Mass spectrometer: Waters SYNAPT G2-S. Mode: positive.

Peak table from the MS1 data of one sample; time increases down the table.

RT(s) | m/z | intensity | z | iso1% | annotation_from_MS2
1163 | 105.033 | 6.4e2 | - | - |
1163 | 415.276 | 2.2e3 | 1 | 24 |
1163 | 823.532 | 8.1e2 | - | - |
1163 | 410.185 | 5.9e2 | - | - |
1163 | 749.564 | 9.0e2 | 1 | 37 |
1163 | 390.119 | 1.9e3 | - | - |
1163 | 147.115 | 6.3e2 | - | - |
1164 | 229.084 | 1.7e3 | 1 | 19 |
1166 | 268.261 | 3.0e3 | 1 | 21 |
1167 | 371.323 | 1.7e3 | 1 | 23 |
1167 | 411.016 | 1.1e3 | - | - |
1168 | 307.185 | 7.3e2 | - | - |
1169 | 396.539 | 1.2e3 | - | - |
1172 | 487.621 | 6.5e2 | - | - |
1172 | 437.471 | 6.6e2 | - | - |
1173 | 369.275 | 7.0e2 | - | - |
1175 | 437.471 | 6.2e2 | - | - |
1181 | 355.260 | 5.5e2 | 1 | 39 |
1182 | 415.277 | 4.4e3 | 1 | 22 |
1182 | 375.285 | 1.6e3 | 1 | 23 |
1182 | 215.177 | 8.6e2 | - | - |
1183 | 357.275 | 5.5e4 | 1 | 20 | C24H37O2+
1183 | 785.583 | 1.4e4 | 1 | 45 | C48H81O8+
1183 | 339.264 | 3.8e3 | 1 | 20 |
1183 | 807.564 | 2.8e3 | 1 | 46 | C48H80NaO8+
1183 | 410.322 | 1.9e3 | - | - |
1183 | 321.254 | 1.2e3 | 1 | 28 |
1183 | 823.533 | 7.0e2 | 1 | 69 |
1183 | 221.151 | 5.4e2 | - | - |
1183 | 390.119 | 1.0e3 | 1 | 29 |
1184 | 431.244 | 1.3e3 | - | - |
1188 | 577.299 | 5.5e2 | - | - |
1189 | 411.016 | 6.7e2 | - | - |
1190 | 374.322 | 6.6e2 | 1 | 32 |
1193 | 304.297 | 9.0e3 | 1 | 17 |
1193 | 372.307 | 5.7e3 | 1 | 28 |
1193 | 258.277 | 2.2e3 | 1 | 24 |
1194 | 396.539 | 7.3e2 | - | - |
1202 | 396.539 | 9.8e2 | - | - |
1202 | 306.276 | 8.8e2 | 1 | 33 |
1203 | 84.959 | 6.0e2 | - | - |
1203 | 300.287 | 8.3e2 | - | - |
1205 | 411.016 | 8.5e2 | - | - |
1208 | 437.466 | 5.2e2 | - | - |
1209 | 98.961 | 5.2e2 | - | - |
1210 | 358.196 | 6.1e2 | - | - |
1210 | 487.621 | 6.8e2 | - | - |
1212 | 358.198 | 7.1e2 | 1 | 31 |
1216 | 314.280 | 6.0e2 | 1 | 35 |
1217 | 314.282 | 7.2e2 | - | - |
1220 | 487.621 | 5.3e2 | - | - |
1224 | 133.064 | 6.5e2 | - | - |
1225 | 332.328 | 4.1e3 | 1 | 25 |
1225 | 161.058 | 2.0e3 | - | - |
1226 | 298.344 | 7.0e2 | - | - |
1234 | 332.328 | 6.9e3 | 1 | 23 |
1236 | 396.540 | 6.2e2 | - | - |
1236 | 818.353 | 1.0e3 | 1 | 46 |
1237 | 818.347 | 1.1e3 | 1 | 44 |
1238 | 327.075 | 4.7e3 | 1 | 16 |
1240 | 314.338 | 7.6e2 | 1 | 24 |
1243 | 161.058 | 7.4e2 | - | - |
1245 | 402.353 | 8.4e3 | - | - |
1246 | 332.328 | 1.2e5 | 1 | 22 | C23H42N [M]+
1246 | 403.357 | 2.0e3 | 1 | 18 |
1246 | 98.984 | 7.7e2 | - | - |
1246 | 240.266 | 2.2e3 | 1 | 21 |
1246 | 283.261 | 8.6e2 | 1 | 26 |
1248 | 161.059 | 6.5e2 | - | - |
1248 | 286.308 | 9.2e2 | 1 | 18 |
1248 | 179.084 | 8.2e2 | - | - |
1249 | 235.166 | 6.9e2 | - | - |
1252 | 284.328 | 7.3e3 | 1 | 17 |
1252 | 275.107 | 1.1e3 | - | - |
1253 | 365.132 | 7.6e2 | 1 | 35 |
1253 | 400.339 | 5.5e2 | - | - |
1254 | 372.343 | 1.4e3 | 1 | 30 |
1258 | 569.296 | 6.2e2 | 1 | 26 |
1259 | 199.167 | 8.8e2 | - | - |
1260 | 541.264 | 6.2e2 | - | - |
1261 | 428.369 | 2.1e3 | 1 | 27 |
1261 | 357.166 | 6.6e2 | - | - |
1261 | 284.329 | 5.8e2 | - | - |
1263 | 296.292 | 1.7e3 | - | - |
1263 | 399.354 | 1.4e3 | - | - |
1263 | 569.291 | 5.4e2 | 1 | 41 |
1263 | 256.261 | 2.3e3 | 1 | 24 |
1263 | 428.370 | 9.9e2 | - | - |
1263 | 457.286 | 7.0e2 | - | - |
1264 | 326.375 | 1.0e4 | 1 | 21 |
1265 | 357.167 | 6.2e2 | - | - |
1266 | 663.445 | 1.5e3 | - | - |
1266 | 360.359 | 2.7e3 | 1 | 29 |
1266 | 627.315 | 7.2e2 | - | - |
1267 | 416.368 | 1.1e3 | 1 | 36 |
1267 | 664.450 | 7.7e2 | - | - |
1269 | 358.365 | 8.0e2 | - | - |
1271 | 355.221 | 6.9e2 | - | - |
1271 | 325.208 | 7.4e2 | - | - |
1271 | 369.380 | 6.6e2 | - | - |
1273 | 360.359 | 3.1e3 | 1 | 28 |
1273 | 587.358 | 6.6e2 | - | - |
1274 | 663.451 | 6.4e2 | - | - |
1274 | 309.239 | 9.1e2 | - | - |
1276 | 313.233 | 8.2e2 | - | - |
1276 | 105.033 | 1.3e3 | - | - |
1276 | 327.075 | 7.0e2 | - | - |
1277 | 365.132 | 3.5e3 | - | - |
1277 | 521.322 | 6.1e2 | - | - |
1277 | 163.074 | 2.0e3 | - | - |
1277 | 631.383 | 7.3e2 | 1 | 26 |
1277 | 279.089 | 5.3e2 | 1 | 20 |
1278 | 366.135 | 7.0e2 | - | - |
1278 | 349.158 | 5.3e2 | - | - |
1278 | 609.371 | 6.3e2 | 2 | 65 |
1279 | 335.216 | 8.9e2 | - | - |
1279 | 543.336 | 6.1e2 | 2 | 48 |
1279 | 587.359 | 1.1e3 | 1 | 27 |
1280 | 565.346 | 1.6e3 | 2 | 50 |
1280 | 543.834 | 9.0e2 | - | - |
1281 | 587.859 | 6.2e2 | - | - |
1282 | 543.333 | 1.4e3 | 1 | 24 |
1283 | 360.359 | 1.0e4 | 1 | 23 |
1283 | 521.319 | 9.9e2 | 2 | 104 |
1284 | 299.159 | 1.7e3 | 1 | 11 |
1284 | 521.322 | 1.3e3 | 2 | 79 |
1284 | 421.227 | 9.4e2 | - | - |
1284 | 399.246 | 9.3e3 | 1 | 20 |
1285 | 430.384 | 1.2e4 | 1 | 22 |
1285 | 311.291 | 9.0e2 | - | - |
1285 | 499.307 | 1.1e3 | 2 | 58 |
1285 | 499.806 | 5.4e2 | 2 | 44 |
1285 | 432.389 | 5.9e2 | - | - |
1286 | 936.551 | 5.6e2 | 1 | 66 |
1286 | 936.563 | 5.7e2 | 1 | 65 |
1286 | 327.074 | 1.1e3 | - | - |
1286 | 892.529 | 5.4e2 | 1 | 34 |
1288 | 335.122 | 9.7e3 | 1 | 19 |
1288 | 351.095 | 4.0e3 | - | - |
1288 | 149.022 | 3.8e3 | 1 | 10 |
1288 | 91.054 | 1.6e3 | 1 | 9 |
1288 | 163.037 | 6.1e2 | - | - |
1288 | 469.181 | 7.9e2 | 1 | 31 |
1288 | 848.505 | 6.7e2 | 1 | 57 |
1289 | 205.084 | 9.0e2 | - | - |
1289 | 485.245 | 6.6e2 | - | - |
1289 | 484.248 | 2.4e3 | 1 | 28 |
1289 | 352.099 | 9.0e2 | - | - |
1289 | 225.110 | 5.4e2 | - | - |
1289 | 489.204 | 1.4e3 | 1 | 42 |
1289 | 467.222 | 8.1e2 | 1 | 36 |
1290 | 395.202 | 2.9e3 | 1 | 25 |
1290 | 505.177 | 6.4e2 | - | - |
1291 | 327.076 | 1.2e3 | - | - |
1291 | 312.359 | 5.7e3 | 1 | 23 |
1292 | 270.276 | 2.0e3 | 1 | 24 |
1292 | 400.373 | 2.2e3 | 1 | 24 |
1293 | 541.264 | 1.3e3 | - | - |
1293 | 272.256 | 6.1e2 | - | - |
1296 | 301.138 | 2.2e3 | 1 | 16 |
1296 | 273.182 | 5.9e2 | - | - |
1299 | 337.231 | 6.1e2 | - | - |
1300 | 542.267 | 5.6e2 | - | - |
1300 | 282.276 | 6.6e2 | - | - |
1302 | 664.449 | 1.6e3 | - | - |
1302 | 335.123 | 8.1e2 | - | - |
1306 | 335.119 | 5.4e2 | 1 | 27 |
1310 | 336.286 | 1.7e3 | 1 | 30 |
1310 | 607.384 | 6.5e2 | 1 | 28 |
1313 | 388.389 | 4.6e3 | 1 | 29 |
1314 | 702.490 | 9.4e2 | 1 | 34 |
1316 | 658.466 | 1.2e3 | 1 | 45 |
1317 | 665.449 | 8.6e2 | - | - |
1318 | 614.440 | 1.6e3 | 1 | 20 |
1319 | 570.415 | 1.7e3 | 1 | 31 |
1319 | 282.276 | 1.2e3 | - | - |
1319 | 489.392 | 1.6e3 | - | - |
1320 | 527.389 | 6.6e2 | 1 | 39 |
1320 | 571.415 | 5.6e2 | - | - |
1321 | 327.249 | 7.3e3 | - | - |
1321 | 526.388 | 1.4e3 | - | - |
1321 | 572.481 | 7.3e2 | - | - |
1322 | 488.389 | 4.9e3 | - | - |
1322 | 493.344 | 2.1e3 | - | - |
1322 | 328.253 | 1.3e3 | - | - |
1322 | 509.318 | 1.3e3 | 1 | 32 |
1322 | 340.390 | 8.9e2 | - | - |
1322 | 355.281 | 7.7e2 | - | - |
1322 | 482.364 | 7.0e2 | 1 | 36 |
1322 | 227.198 | 1.1e3 | - | - |
1322 | 228.230 | 8.3e2 | - | - |
1324 | 516.419 | 1.0e3 | 1 | 37 |
1325 | 575.095 | 2.5e4 | 1 | 24 |
1325 | 613.049 | 6.4e2 | 1 | 25 |
1325 | 592.122 | 1.6e4 | 1 | 30 |
1325 | 597.078 | 1.2e3 | 1 | 29 |
1325 | 478.183 | 5.7e2 | - | - |
1326 | 494.347 | 6.1e2 | - | - |
1326 | 595.310 | 7.1e2 | - | - |
1326 | 594.125 | 6.4e2 | - | - |
1326 | 551.625 | 1.0e3 | - | - |
1328 | 269.096 | 8.1e2 | - | - |
1328 | 327.074 | 2.1e3 | 1 | 20 |
1328 | 685.427 | 1.0e3 | - | - |
1329 | 634.445 | 5.4e2 | 1 | 52 |
1329 | 255.208 | 6.4e2 | - | - |
1329 | 332.328 | 5.7e2 | - | - |
1329 | 607.383 | 1.0e3 | - | - |
1329 | 313.270 | 5.7e2 | - | - |
1330 | 686.432 | 5.4e2 | - | - |
1330 | 516.419 | 9.6e2 | - | - |
1330 | 509.314 | 8.0e2 | - | - |
1330 | 489.394 | 6.3e2 | - | - |
1330 | 590.418 | 5.5e2 | - | - |
1331 | 523.253 | 8.2e2 | - | - |
1331 | 546.393 | 5.9e2 | 1 | 36 |
1331 | 896.452 | 6.4e2 | - | - |
1331 | 546.389 | 5.6e2 | 1 | 38 |
1332 | 273.218 | 5.9e2 | - | - |
1332 | 284.292 | 4.8e4 | 1 | 16 |
1332 | 495.259 | 1.0e3 | - | - |
1332 | 443.254 | 5.3e2 | - | - |
1332 | 306.274 | 5.6e2 | - | - |
1333 | 411.246 | 5.6e2 | - | - |
1333 | 603.315 | 1.2e3 | 1 | 40 |
1333 | 313.210 | 7.3e2 | - | - |
1333 | 551.322 | 7.1e2 | 1 | 38 |
1333 | 270.277 | 6.2e2 | 1 | 22 |
1334 | 331.220 | 7.9e2 | 1 | 15 |
1334 | 173.131 | 6.1e2 | - | - |
1334 | 502.368 | 6.2e2 | - | - |
1334 | 397.290 | 5.7e2 | - | - |
1335 | 550.622 | 2.2e3 | - | - |
1335 | 324.323 | 8.8e2 | 1 | 13 |
1335 | 331.224 | 7.7e2 | - | - |
1335 | 427.384 | 6.6e2 | - | - |
1335 | 355.282 | 6.0e2 | - | - |
1335 | 493.339 | 5.4e2 | 1 | 52 |
1335 | 701.401 | 5.4e2 | - | - |
1336 | 665.452 | 1.2e3 | - | - |
1336 | 595.309 | 6.0e2 | - | - |
1336 | 473.393 | 6.5e2 | - | - |
1339 | 664.449 | 5.5e3 | - | - |
1339 | 439.201 | 6.8e2 | - | - |
1339 | 685.427 | 1.1e3 | 1 | 40 |
1339 | 341.090 | 6.4e2 | - | - |
1339 | 663.445 | 1.3e4 | - | - |
1340 | 466.529 | 5.6e2 | - | - |
1340 | 282.275 | 5.9e2 | 1 | 24 |
1341 | 425.210 | 5.2e2 | - | - |
1341 | 327.074 | 3.1e3 | - | - |
1342 | 575.097 | 5.9e2 | - | - |
1343 | 523.260 | 6.7e2 | - | - |
1344 | 356.297 | 5.6e2 | - | - |
1345 | 373.306 | 8.6e2 | 1 | 38 |
1345 | 395.288 | 2.6e3 | - | - |
1345 | 411.261 | 1.2e3 | 1 | 42 |
1345 | 390.332 | 6.3e2 | - | - |
1345 | 488.385 | 5.6e2 | - | - |
1346 | 355.295 | 2.9e3 | 1 | 28 |
1346 | 327.075 | 1.9e3 | 1 | 17 |
1346 | 628.492 | 7.3e2 | 1 | 43 |
1347 | 337.285 | 5.4e2 | - | - |
1347 | 396.291 | 7.1e2 | - | - |
1347 | 308.292 | 9.5e4 | 1 | 17 |
1348 | 330.273 | 1.5e3 | - | - |
1348 | 970.728 | 8.5e2 | - | - |
1349 | 971.733 | 6.4e2 | - | - |
1349 | 297.238 | 6.7e2 | - | - |
1349 | 551.323 | 5.9e2 | - | - |
1350 | 584.466 | 7.4e2 | - | - |
1350 | 685.427 | 1.0e3 | - | - |
1350 | 355.280 | 6.7e2 | - | - |
1350 | 516.418 | 5.9e2 | - | - |
1352 | 369.424 | 8.6e2 | - | - |
1353 | 540.442 | 8.4e2 | - | - |
1353 | 368.421 | 3.3e3 | - | - |
1354 | 612.554 | 6.6e2 | 1 | 63 |
1354 | 332.328 | 6.2e2 | 1 | 23 |
1356 | 327.074 | 1.0e3 | - | - |
1356 | 688.514 | 6.5e2 | - | - |
1357 | 470.213 | 8.6e2 | 1 | 40 |
1357 | 645.323 | 5.4e2 | - | - |
1357 | 496.415 | 7.0e2 | - | - |
1357 | 612.549 | 5.8e2 | - | - |
1358 | 644.487 | 7.7e2 | 1 | 28 |
1359 | 452.389 | 6.8e2 | - | - |
1359 | 435.363 | 6.4e2 | 1 | 18 |
1360 | 600.461 | 8.5e2 | - | - |
1360 | 391.337 | 1.3e3 | 1 | 32 |
1360 | 355.280 | 1.2e3 | - | - |
1360 | 572.482 | 5.8e2 | - | - |
1360 | 601.469 | 5.7e2 | - | - |
1360 | 516.419 | 5.7e2 | - | - |
1360 | 435.359 | 5.5e2 | 1 | 31 |
1362 | 556.435 | 1.2e3 | - | - |
1362 | 341.089 | 6.5e2 | - | - |
1362 | 600.467 | 5.9e2 | - | - |
1362 | 495.262 | 5.6e2 | - | - |
1363 | 524.257 | 7.3e2 | - | - |
1364 | 512.409 | 1.2e3 | 1 | 25 |
1364 | 523.254 | 2.2e3 | - | - |
1364 | 251.044 | 1.8e3 | 1 | 14 |
1366 | 297.237 | 6.5e2 | - | - |
1366 | 597.328 | 5.3e2 | - | - |
1366 | 310.307 | 1.1e4 | 1 | 21 |
1366 | 98.961 | 5.9e2 | - | - |
1366 | 308.291 | 6.3e3 | 1 | 22 |
1366 | 468.384 | 1.0e3 | 1 | 32 |
1367 | 319.281 | 7.4e2 | - | - |
1367 | 407.332 | 1.3e3 | 1 | 28 |
1367 | 424.358 | 7.6e2 | 1 | 26 |
1367 | 363.307 | 2.0e3 | - | - |
1368 | 341.261 | 5.9e2 | - | - |
1368 | 151.095 | 5.5e2 | - | - |
1368 | 364.310 | 5.6e2 | - | - |
1369 | 468.388 | 7.7e2 | - | - |
1370 | 204.887 | 1.0e3 | - | - |
1370 | 214.915 | 4.4e3 | - | - |
1370 | 84.959 | 3.7e3 | - | - |
1370 | 125.985 | 1.6e3 | - | - |
1370 | 344.872 | 6.7e2 | - | - |
1370 | 115.956 | 5.9e2 | - | - |
1374 | 139.987 | 5.9e2 | - | - |
1381 | 523.255 | 7.6e2 | - | - |
1382 | 551.285 | 6.4e2 | - | - |
1383 | 523.256 | 8.2e2 | - | - |
1385 | 269.097 | 5.6e3 | - | - |
1385 | 270.101 | 9.7e2 | - | - |
1386 | 551.287 | 7.1e2 | - | - |
1393 | 423.494 | 5.2e2 | 2 | 36 |
1394 | 396.539 | 1.5e3 | - | - |
1394 | 445.575 | 6.0e2 | - | - |
1395 | 136.061 | 7.8e2 | - | - |
1395 | 422.995 | 1.4e3 | 1 | 13 |
1396 | 438.475 | 5.4e2 | 2 | 31 |
1397 | 411.016 | 1.4e3 | - | - |
1404 | 437.471 | 2.2e3 | 2 | 40 |
1407 | 113.963 | 9.6e2 | - | - |
1408 | 422.995 | 6.0e2 | - | - |
1413 | 97.968 | 5.4e2 | - | - |
1420 | 137.986 | 1.3e3 | - | - |
1427 | 96.960 | 2.5e3 | - | - |
1427 | 113.963 | 9.9e2 | - | - |
1433 | 113.963 | 8.6e2 | - | - |
1433 | 411.015 | 6.5e2 | - | - |
1435 | 113.963 | 1.1e3 | - | - |
1449 | 411.015 | 5.6e2 | - | - |
1464 | 84.960 | 5.5e2 | - | - |
1467 | 411.016 | 5.3e2 | - | - |
1472 | 137.986 | 8.3e2 | - | - |
1482 | 137.986 | 7.4e2 | - | - |
